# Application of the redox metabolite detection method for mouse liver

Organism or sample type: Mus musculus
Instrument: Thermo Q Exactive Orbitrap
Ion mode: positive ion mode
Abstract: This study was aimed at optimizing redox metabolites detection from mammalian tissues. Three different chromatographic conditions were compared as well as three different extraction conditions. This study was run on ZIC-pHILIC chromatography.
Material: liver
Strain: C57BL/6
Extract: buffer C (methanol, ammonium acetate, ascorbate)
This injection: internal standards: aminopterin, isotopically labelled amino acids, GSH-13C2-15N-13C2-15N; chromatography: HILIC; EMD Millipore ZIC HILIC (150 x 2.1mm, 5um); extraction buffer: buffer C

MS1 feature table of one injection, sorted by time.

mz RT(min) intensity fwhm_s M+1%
226.076 2.54 7.3e4 16 -
101.096 2.54 7.0e4 18 -
128.107 2.57 1.5e5 21 -
416.373 2.57 1.1e5 28 -
434.334 2.57 9.3e4 16 -
75.093 2.57 6.9e4 55 -
388.133 2.57 5.7e4 10 -
304.175 2.57 5.0e4 10 -
326.378 2.57 5.0e4 12 -
155.107 2.57 4.6e4 10 -
274.201 2.59 2.7e5 21 -
240.180 2.59 2.3e5 13 -
796.523 2.59 1.5e5 22 60
212.149 2.59 1.0e5 15 -
221.197 2.59 9.7e4 12 -
504.210 2.62 1.4e5 12 -
408.368 2.62 6.6e4 13 -
820.524 2.62 6.3e4 25 -
254.075 2.64 1.6e5 21 -
798.537 2.64 9.7e4 39 -
163.087 2.67 2.4e5 13 -
238.199 2.67 6.8e4 18 -
241.063 2.67 6.6e4 19 -
214.091 2.67 5.7e4 40 -
198.053 2.67 4.9e4 6 -
181.026 2.69 1.5e5 9 -
115.095 2.69 7.5e4 39 -
179.107 2.69 7.1e4 18 -
380.241 2.69 5.2e4 21 -
116.107 2.69 4.9e4 34 -
238.109 2.74 2.7e5 6 -
244.091 2.74 2.3e5 19 -
442.295 2.74 5.5e4 13 -
876.800 2.77 2.1e5 146 -
255.065 2.77 2.0e5 12 -
221.036 2.77 1.7e5 18 -
229.154 2.77 1.3e5 69 -
900.800 2.77 9.4e4 117 -
518.432 2.77 8.5e4 165 -
157.134 2.77 6.7e4 15 -
758.639 2.77 6.3e4 18 -
295.165 2.77 5.7e4 34 -
340.321 2.77 5.5e4 7 -
234.185 2.77 5.1e4 13 -
577.413 2.77 4.9e4 15 -
422.337 2.77 3.9e4 9 -
193.041 2.79 1.3e5 21 -
209.154 2.79 7.0e4 207 -
171.100 2.79 6.3e4 30 -
305.303 2.79 3.7e4 12 -
269.095 2.82 2.1e5 19 -
580.322 2.82 6.5e4 66 -
308.279 2.82 4.4e4 21 -
462.394 2.82 4.0e4 12 -
141.091 2.84 4.1e4 12 -
256.073 2.87 2.4e5 31 -
89.060 2.87 1.6e5 34 -
294.140 2.87 1.2e5 14 -
808.738 2.87 6.9e4 135 -
268.104 2.87 6.1e4 24 -
613.281 2.87 6.0e4 18 -
117.139 2.87 5.4e4 71 -
170.045 2.89 2.0e5 18 -
196.154 2.89 1.4e5 11 -
188.055 2.89 1.0e5 18 -
251.123 2.89 7.5e4 15 -
284.331 2.89 6.2e4 98 -
427.116 2.89 6.2e4 20 -
217.154 2.89 5.9e4 17 -
424.113 2.89 4.8e4 12 -
712.644 2.89 4.1e4 12 -
251.102 2.89 3.9e4 9 -
431.129 2.92 2.4e5 31 -
401.119 2.92 1.0e5 18 -
684.612 2.92 8.9e4 90 -
167.107 2.92 5.8e4 18 -
452.108 2.92 5.7e4 17 -
426.210 2.92 4.9e4 28 -
533.387 2.92 4.8e4 48 -
355.116 2.94 5.5e4 20 -
614.483 2.94 3.9e4 12 -
192.069 2.97 5.2e4 9 -
258.070 2.99 7.2e4 34 -
410.186 2.99 3.3e4 9 -
298.096 3.02 1.5e5 18 -
431.384 3.02 1.1e5 200 -
350.326 3.02 1.0e5 207 -
322.295 3.02 1.0e5 326 -
874.784 3.02 9.2e4 156 -
444.332 3.02 8.7e4 222 -
144.102 3.02 7.0e4 25 -
190.050 3.02 6.3e4 28 -
116.071 3.02 6.0e4 36 -
849.771 3.02 5.9e4 27 -
901.803 3.02 5.9e4 22 -
241.154 3.02 5.1e4 22 -
118.086 3.02 4.7e4 38 -
256.263 3.02 4.2e4 12 -
125.071 3.04 1.7e5 388 -
449.366 3.04 1.4e5 204 -
